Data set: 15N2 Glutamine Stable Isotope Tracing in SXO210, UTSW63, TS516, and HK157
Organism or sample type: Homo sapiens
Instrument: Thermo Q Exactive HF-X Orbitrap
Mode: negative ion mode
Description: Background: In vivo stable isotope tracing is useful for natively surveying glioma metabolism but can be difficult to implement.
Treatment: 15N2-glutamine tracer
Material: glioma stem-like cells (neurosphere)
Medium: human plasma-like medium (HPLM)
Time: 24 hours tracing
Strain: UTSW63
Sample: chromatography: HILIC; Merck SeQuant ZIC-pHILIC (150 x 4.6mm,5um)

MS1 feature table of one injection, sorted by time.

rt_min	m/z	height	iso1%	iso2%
10.00	360.010	3.9e4	-	-
10.00	155.037	3.4e4	-	-
10.00	581.900	3.4e4	-	-
10.00	565.914	3.2e4	-	-
10.02	305.570	4.9e4	-	-
10.02	380.905	3.4e4	-	-
10.02	647.916	3.3e4	-	-
10.04	402.994	5.8e4	-	-
10.04	625.935	5.2e4	-	-
10.04	236.023	4.7e4	-	-
10.04	94.963	3.7e4	-	-
10.04	130.087	3.3e4	-	-
10.04	427.025	3.3e4	-	-
10.08	232.924	4.3e5	-	-
10.08	286.912	1.4e5	-	-
10.08	270.935	3.2e4	-	-
10.09	288.909	6.0e4	-	-
10.11	116.928	2.9e5	-	-
10.13	217.029	2.5e5	-	-
10.13	142.929	8.1e4	-	-
10.13	204.005	4.0e4	-	-
10.13	114.056	3.1e4	-	-
10.15	157.999	1.4e5	-	-
10.15	141.047	5.0e4	-	-
10.15	588.075	4.4e4	-	-
10.15	135.031	4.4e4	-	-
10.15	426.961	4.0e4	-	-
10.15	244.982	3.9e4	-	-
10.15	169.098	3.6e4	-	-
10.15	318.864	3.5e4	-	-
10.15	360.989	3.3e4	-	-
10.15	275.935	3.1e4	-	-
10.17	176.983	4.8e4	-	-
10.17	234.921	4.5e4	-	-
10.17	156.994	3.3e4	-	-
10.19	227.913	3.3e4	-	-
10.19	572.843	3.0e4	-	-
10.21	118.969	5.9e4	-	-
10.21	169.031	4.8e4	-	-
10.21	358.880	3.3e4	-	-
10.23	262.955	2.4e5	-	-
10.23	400.924	3.5e4	-	-
10.25	136.999	4.5e5	-	-
10.25	278.928	8.0e4	-	-
10.25	328.984	6.9e4	-	-
10.25	140.986	5.2e4	-	-
10.25	292.946	4.8e4	-	-
10.25	119.011	4.0e4	-	-
10.25	237.124	3.7e4	-	-
10.25	146.966	3.6e4	-	-
10.25	410.987	3.2e4	-	-
10.27	344.958	1.0e5	-	-
10.27	110.940	8.3e4	-	-
10.27	360.932	5.8e4	-	-
10.27	384.951	4.4e4	-	-
10.27	474.866	3.1e4	-	-
10.29	302.890	7.9e4	-	-
10.29	115.920	3.4e4	-	-
10.31	204.989	1.1e5	-	-
10.31	141.020	4.8e4	-	-
10.31	392.917	3.0e4	-	-
10.33	133.014	3.5e5	-	-
10.33	124.007	5.4e4	-	-
10.33	378.995	3.6e4	-	-
10.33	197.010	3.1e4	-	-
10.35	225.005	1.4e5	-	-
10.35	445.024	9.0e4	-	-
10.35	181.000	7.6e4	-	-
10.35	158.009	6.5e4	-	-
10.35	429.050	5.9e4	-	-
10.35	87.047	4.8e4	-	-
10.35	73.018	3.6e4	-	-
10.37	341.039	2.6e5	12	-
10.37	363.021	2.1e5	-	-
10.37	347.047	1.9e5	-	-
10.37	102.056	4.1e4	-	-
10.37	101.042	3.7e4	-	-
10.37	340.930	3.5e4	-	-
10.37	460.998	3.2e4	-	-
10.39	132.995	4.9e4	-	-
10.39	604.070	4.2e4	-	-
10.39	112.004	3.2e4	-	-
10.41	210.972	2.0e5	-	-
10.41	146.046	1.7e5	-	-
10.41	224.848	7.6e4	-	-
10.41	116.959	6.7e4	-	-
10.41	241.083	5.3e4	-	-
10.41	482.970	4.8e4	-	-
10.41	251.032	4.7e4	-	-
10.41	171.041	3.7e4	-	-
10.41	72.009	3.1e4	-	-
10.43	191.019	4.2e5	7	-
10.43	96.009	2.9e5	-	-
10.43	361.007	1.6e5	-	-
10.43	423.033	1.1e5	-	-
10.43	226.035	9.2e4	-	-
10.43	289.949	8.6e4	-	-
10.43	270.939	8.4e4	-	-
10.43	247.057	8.3e4	-	-
10.43	403.008	7.8e4	-	-
10.43	176.994	6.1e4	-	-
10.43	445.014	5.9e4	-	-
10.43	209.976	5.9e4	-	-
10.43	460.989	5.1e4	-	-
10.43	434.752	4.4e4	-	-
10.43	504.952	4.0e4	-	-
10.43	155.037	3.9e4	-	-
10.43	73.041	3.9e4	-	-
10.43	155.046	3.5e4	-	-
10.43	323.037	3.3e4	-	-
10.43	380.905	3.1e4	-	-
10.43	217.948	3.0e4	-	-
10.45	343.994	5.2e5	11	-
10.45	194.927	3.5e5	-	-
10.45	354.061	2.5e5	10	-
10.45	260.873	2.0e5	-	-
10.45	168.981	1.9e5	-	-
10.45	287.953	1.8e5	-	-
10.45	218.944	1.6e5	-	-
10.45	238.891	1.5e5	-	-
10.45	181.015	1.5e5	-	-
10.45	298.922	1.4e5	-	-
10.45	292.821	1.2e5	-	-
10.45	312.894	1.1e5	-	-
10.45	98.964	1.1e5	-	-
10.45	97.959	1.1e5	-	-
10.45	282.948	1.0e5	-	-
10.45	210.008	9.9e4	-	-
10.45	149.009	9.1e4	-	-
10.45	139.007	7.5e4	-	-
10.45	218.905	7.2e4	-	-
10.45	79.957	6.6e4	-	-
10.45	430.863	5.6e4	-	-
10.45	360.010	5.0e4	-	-
10.45	85.004	4.8e4	-	-
10.45	294.993	4.8e4	-	-
10.45	154.918	4.7e4	-	-
10.45	174.040	4.3e4	-	-
10.45	236.988	4.2e4	-	-
10.45	376.043	4.1e4	-	-
10.45	197.958	4.0e4	-	-
10.45	365.930	4.0e4	-	-
10.45	89.004	3.5e4	-	-
10.45	88.973	3.4e4	-	-
10.45	160.025	3.1e4	-	-
10.45	322.940	3.1e4	-	-
10.47	118.942	5.6e5	-	-
10.47	261.072	5.5e5	9	-
10.47	135.945	5.3e5	-	-
10.47	136.999	5.1e5	-	-
10.47	200.945	3.8e5	-	-
10.47	276.847	2.9e5	-	-
10.47	232.883	2.7e5	-	-
10.47	216.919	2.5e5	-	-
10.47	134.916	2.3e5	-	-
10.47	270.925	1.9e5	-	-
10.47	137.940	1.8e5	-	-
10.47	366.926	1.5e5	23	-
10.47	178.963	1.4e5	-	-
10.47	254.865	1.3e5	-	-
10.47	358.850	7.5e4	-	-
10.47	342.876	6.2e4	-	-
10.47	337.898	6.1e4	-	-
10.47	374.814	5.7e4	-	-
10.47	374.824	5.6e4	-	-
10.47	418.778	5.2e4	-	-
10.47	367.105	4.9e4	-	-
10.47	341.999	4.7e4	-	-
10.47	322.883	4.5e4	-	-
10.47	282.033	4.3e4	-	-
10.47	372.970	4.2e4	-	-
10.47	396.865	4.1e4	-	-
10.47	109.942	3.7e4	-	-
10.47	299.965	3.5e4	-	-
10.49	200.986	2.2e5	-	-
10.49	289.067	8.5e4	-	-
10.49	203.067	5.6e4	-	-
10.49	330.863	5.5e4	-	-
10.49	333.971	5.3e4	-	-
10.49	232.893	4.7e4	-	-
10.49	338.914	4.2e4	-	-
10.49	308.048	3.0e4	-	-
10.50	116.928	4.7e5	-	-
10.50	187.026	1.3e5	-	-
10.50	256.911	6.7e4	-	-
10.50	240.937	6.0e4	-	-
10.50	326.187	3.6e4	-	-
10.52	138.970	2.9e5	-	-
10.52	210.931	2.2e5	-	-
10.52	227.913	3.0e4	-	-
10.54	209.934	8.0e4	-	-
10.54	138.002	3.5e4	-	-
10.54	448.989	3.3e4	-	-
10.56	160.015	1.4e5	-	-
10.56	155.004	6.3e4	-	-
10.56	176.983	4.5e4	-	-
10.58	313.931	9.1e4	-	-
10.58	292.945	5.2e4	-	-
10.60	213.989	5.1e4	-	-
10.62	217.029	2.5e5	-	-
10.62	246.981	2.1e5	-	-
10.62	248.057	4.0e4	-	-
10.64	220.944	2.4e5	-	-
10.64	96.977	4.4e4	-	-
10.64	172.953	4.4e4	-	-
10.64	173.000	3.9e4	-	-
10.64	119.037	3.5e4	-	-
10.64	88.048	3.5e4	-	-
10.64	374.920	3.2e4	-	-
10.66	344.958	1.0e5	-	-
10.66	158.970	1.0e5	-	-
10.66	286.973	7.3e4	-	-
10.66	233.978	3.5e4	-	-
10.66	157.061	3.2e4	-	-
10.66	236.861	3.1e4	-	-
10.68	140.986	5.9e4	-	-
10.68	119.059	4.4e4	-	-
10.70	136.999	5.4e5	-	-
10.70	174.954	1.8e5	-	-
10.70	236.918	1.0e5	-	-
10.70	310.902	6.8e4	-	-
10.70	242.051	6.8e4	-	-
10.70	368.919	5.3e4	-	-
10.70	174.962	5.3e4	-	-
10.70	135.031	3.1e4	-	-
10.72	232.924	4.5e5	-	-
10.72	204.970	1.6e5	-	-
10.72	235.953	1.5e5	-	-
10.72	286.912	1.4e5	-	-
10.72	141.020	3.8e4	-	-
10.72	270.935	3.3e4	-	-
10.74	154.966	3.4e4	-	-
10.74	326.909	3.2e4	-	-
10.76	96.969	4.1e5	-	-
10.76	166.054	3.0e5	-	-
10.78	288.909	5.3e4	-	-
10.78	342.882	3.1e4	-	-
10.80	137.003	2.8e5	-	-
10.80	440.883	4.7e4	-	-
10.80	418.901	4.4e4	-	-
10.80	520.917	4.0e4	-	-
10.80	205.052	3.5e4	-	-
10.82	262.955	2.4e5	-	-
10.82	564.951	7.1e4	-	-
10.82	180.005	5.0e4	-	-
10.82	141.013	4.5e4	-	-
10.84	482.961	3.0e5	-	-
10.84	504.943	8.5e4	-	-
10.84	278.929	7.7e4	-	-
10.84	140.986	5.7e4	-	-
10.84	526.925	4.6e4	-	-
10.84	538.860	3.9e4	-	-
10.84	297.153	3.7e4	-	-
10.84	542.899	3.6e4	-	-
10.84	155.038	3.5e4	-	-
10.86	204.913	9.6e4	-	-
10.86	286.916	8.4e4	-	-
10.86	216.036	5.1e4	-	-
10.86	224.849	5.1e4	-	-
10.86	234.921	4.5e4	-	-
10.88	173.957	2.8e5	-	-
10.88	233.924	7.7e4	-	-
10.88	251.961	6.8e4	-	-
10.88	402.994	6.6e4	-	-
10.88	281.972	6.2e4	-	-
10.88	114.056	3.2e4	-	-
10.88	358.946	3.1e4	-	-
10.90	155.947	6.6e4	-	-
10.92	292.891	9.7e4	-	-
10.92	116.071	3.5e4	-	-
10.94	232.979	2.5e5	-	-
10.94	362.906	5.5e4	-	-
10.94	131.071	3.2e4	-	-
10.94	87.047	3.1e4	-	-
10.94	244.905	3.0e4	-	-
10.95	302.890	8.2e4	-	-
10.95	156.944	4.8e4	-	-
10.95	193.026	3.2e4	-	-
10.97	118.969	6.8e4	-	-
10.97	191.023	5.4e4	-	-
10.97	119.011	4.2e4	-	-
10.97	270.942	3.7e4	-	-
10.97	101.080	3.7e4	-	-
10.97	191.068	3.4e4	-	-
10.99	328.984	9.7e4	-	-
10.99	101.042	3.5e4	-	-
11.01	111.009	2.3e5	-	-
11.01	154.965	1.6e5	-	-
11.01	302.947	1.2e5	-	-
11.01	181.015	1.2e5	-	-
11.01	481.977	5.1e4	-	-
11.01	294.993	4.6e4	-	-
11.01	178.934	4.2e4	-	-
11.01	141.020	3.8e4	-	-
11.01	189.040	3.2e4	-	-
11.01	384.830	3.0e4	-	-
11.03	173.009	2.1e5	-	-
11.03	85.029	9.1e4	-	-
11.03	318.921	8.9e4	-	-
11.03	127.001	3.8e4	-	-
11.03	80.012	3.4e4	-	-
11.05	129.019	1.5e5	-	-
11.07	113.061	3.4e4	-	-
11.09	115.076	2.8e5	-	-
11.09	144.975	6.8e4	-	-
11.09	191.023	3.7e4	-	-
11.09	141.020	3.3e4	-	-
11.09	94.998	3.0e4	-	-
11.11	192.955	3.5e4	-	-
11.11	295.004	3.4e4	-	-
11.13	400.924	4.5e4	-	-
11.15	119.059	5.0e4	-	-
11.17	342.034	3.6e4	-	-
11.17	243.872	3.4e4	-	-
11.17	89.026	3.2e4	-	-
11.17	155.009	3.0e4	-	-
11.19	239.871	5.8e5	-	-
11.19	318.848	2.2e5	-	-
11.19	304.078	1.9e5	-	-
11.19	316.847	1.6e5	-	-
11.19	314.848	8.7e4	-	-
11.19	317.848	8.5e4	-	-
11.19	320.850	7.7e4	-	-
11.19	241.870	7.2e4	-	-
11.19	326.060	6.8e4	-	-
11.19	157.050	3.2e4	-	-
11.21	162.893	4.1e5	-	-
11.21	159.894	2.6e5	-	-
11.21	160.892	2.5e5	-	-
11.21	156.894	2.2e5	-	-
11.21	161.894	1.6e5	-	-
11.21	158.893	1.4e5	-	-
11.21	164.895	1.4e5	-	-
11.21	315.848	1.4e5	-	-
11.21	312.849	1.2e5	-	-
11.21	286.068	7.9e4	-	-
11.21	227.021	5.1e4	-	-
11.21	231.016	4.2e4	-	-
11.21	141.020	3.6e4	-	-
11.21	278.986	3.5e4	-	-
11.21	344.855	3.3e4	-	-
11.23	76.970	1.7e5	-	-
11.23	235.871	3.7e4	-	-
11.23	193.026	3.4e4	-	-
11.25	227.913	3.4e4	-	-
11.25	80.012	3.4e4	-	-
11.25	94.998	3.1e4	-	-
11.27	141.048	5.2e4	-	-
11.29	172.970	1.5e5	-	-
11.33	116.905	5.7e4	-	-
11.33	72.009	4.2e4	-	-
11.33	98.967	4.0e4	-	-
11.35	254.961	9.1e4	-	-
11.35	236.105	3.7e4	-	-
11.35	282.957	3.1e4	-	-
11.37	227.201	6.8e4	-	-
11.37	116.951	6.8e4	-	-
11.37	384.893	5.3e4	-	-
11.38	137.003	4.5e5	-	-
11.40	99.006	5.3e5	-	-
11.40	140.986	5.6e4	-	-
11.40	162.960	3.8e4	-	-
11.40	172.915	3.8e4	-	-
11.40	318.864	3.7e4	-	-
11.42	119.037	4.7e4	-	-
11.46	157.994	4.3e4	-	-
11.48	161.959	1.5e5	-	-
11.50	188.970	1.3e5	-	-
11.50	141.020	4.1e4	-	-
11.50	194.911	3.0e4	-	-
11.52	321.037	3.7e4	-	-
11.54	271.473	4.8e4	-	-
11.54	101.080	3.1e4	-	-
11.56	521.983	1.2e5	-	-
11.56	484.879	3.8e4	-	-
11.56	119.059	3.8e4	-	-
11.56	157.006	3.7e4	-	-
11.56	342.883	3.2e4	-	-
11.58	402.994	5.0e4	-	-
11.58	543.965	3.0e4	-	-
11.60	638.965	4.0e4	-	-
11.60	448.989	3.4e4	-	-
11.60	85.999	3.4e4	-	-
11.62	622.991	3.4e4	-	-
11.64	579.027	2.8e5	18	-
11.64	601.009	6.6e4	-	-
11.64	289.010	5.5e4	-	-
11.64	187.097	4.5e4	-	-
11.64	616.983	3.6e4	-	-
11.66	137.003	5.4e5	-	-
11.66	178.972	6.4e4	-	-
11.66	418.901	3.6e4	-	-
11.66	178.903	3.3e4	-	-
11.70	101.024	2.3e5	-	-
11.70	116.025	1.7e5	-	-
11.70	384.951	6.1e4	-	-
11.70	159.031	5.2e4	-	-
11.70	426.961	4.7e4	-	-
11.72	76.970	1.4e5	-	-
11.72	101.079	3.9e4	-	-
